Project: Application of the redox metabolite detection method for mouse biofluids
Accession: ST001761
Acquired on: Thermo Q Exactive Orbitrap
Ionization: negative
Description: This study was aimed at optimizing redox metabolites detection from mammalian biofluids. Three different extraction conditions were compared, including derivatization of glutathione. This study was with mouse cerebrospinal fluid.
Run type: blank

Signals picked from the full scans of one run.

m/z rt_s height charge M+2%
282.252 1098 3.5e4 - -
227.071 1101 3.2e4 - -
394.966 1104 1.9e5 - -
89.024 1106 2.7e5 - -
90.971 1106 2.0e5 - -
80.965 1106 1.4e5 - -
169.087 1106 4.5e4 - -
94.981 1107 1.6e6 - -
96.977 1107 5.7e4 - -
87.009 1110 5.8e4 - -
91.022 1112 1.2e6 - -
143.108 1112 7.8e5 - -
129.092 1112 1.8e5 - -
115.076 1113 4.4e5 - -
154.972 1115 3.3e4 - -
122.968 1116 1.9e5 - -
394.965 1117 7.1e4 - -
90.971 1118 2.1e5 - -
96.977 1118 6.1e4 - -
94.993 1119 4.6e5 - -
100.986 1122 2.4e5 - -
394.966 1122 1.8e5 - -
167.038 1124 3.3e4 - -
364.991 1129 3.2e4 - -
394.965 1130 5.0e5 1 9
100.986 1130 2.7e5 - -
135.971 1130 2.3e5 - -
175.025 1130 1.3e5 - -
306.985 1130 4.4e4 - -
94.993 1131 4.4e5 - -
96.977 1131 5.7e4 - -
143.108 1133 7.5e5 - -
89.024 1139 2.6e5 1 -
394.966 1139 1.2e5 1 -
138.020 1139 1.1e5 - -
143.108 1142 7.7e5 - -
115.076 1142 4.2e5 - -
94.981 1143 1.6e6 - -
94.993 1143 4.6e5 - -
96.977 1145 5.9e4 - -
394.966 1146 8.3e4 1 -
115.076 1149 4.2e5 - -
89.024 1149 2.6e5 - -
100.986 1151 3.0e5 - -
394.965 1154 7.3e4 1 -
306.898 1154 3.0e4 - -
94.981 1155 1.6e6 - -
91.022 1155 1.2e6 - -
100.986 1155 3.3e5 - -
122.968 1155 2.3e5 - -
94.993 1157 4.4e5 - -
169.087 1160 4.5e4 - -
220.147 1160 4.0e4 - -
394.966 1161 1.7e5 - -
211.134 1161 2.9e4 - -
96.978 1163 6.5e4 - -
352.894 1163 3.3e4 - -
100.986 1164 3.8e5 - -
382.866 1164 5.2e4 - -
228.205 1164 2.8e4 - -
94.993 1166 4.2e5 - -
394.966 1169 5.8e4 - -
91.022 1169 1.1e6 - -
143.108 1169 6.9e5 - -
140.978 1171 2.7e5 - -
166.958 1171 5.8e4 - -
279.233 1171 3.0e4 - -
232.925 1171 3.0e4 - -
94.993 1172 4.6e5 - -
115.076 1172 4.1e5 - -
340.910 1172 4.0e4 - -
221.182 1172 2.8e4 - -
122.968 1174 2.8e5 - -
87.045 1174 1.6e5 - -
169.087 1174 4.8e4 - -
96.988 1174 3.5e4 - -
89.024 1175 2.6e5 - -
355.879 1175 5.1e4 - -
364.874 1175 4.6e4 - -
397.860 1177 3.9e4 - -
312.902 1177 2.9e4 - -
91.022 1178 1.2e6 - -
122.968 1178 3.0e5 - -
294.904 1178 2.8e5 - -
266.929 1178 8.5e4 - -
344.877 1178 6.4e4 - -
434.843 1178 5.3e4 - -
143.108 1180 7.4e5 - -
129.092 1180 1.9e5 - -
188.939 1181 4.5e5 - -
400.868 1181 2.7e5 1 -
312.914 1181 1.6e5 - -
328.879 1181 1.1e5 - -
99.009 1181 7.6e4 - -
306.922 1181 6.1e4 - -
300.917 1181 4.8e4 - -
394.851 1182 7.4e4 - -
500.815 1182 3.4e4 - -
372.894 1182 3.3e4 - -
100.986 1183 5.0e5 - -
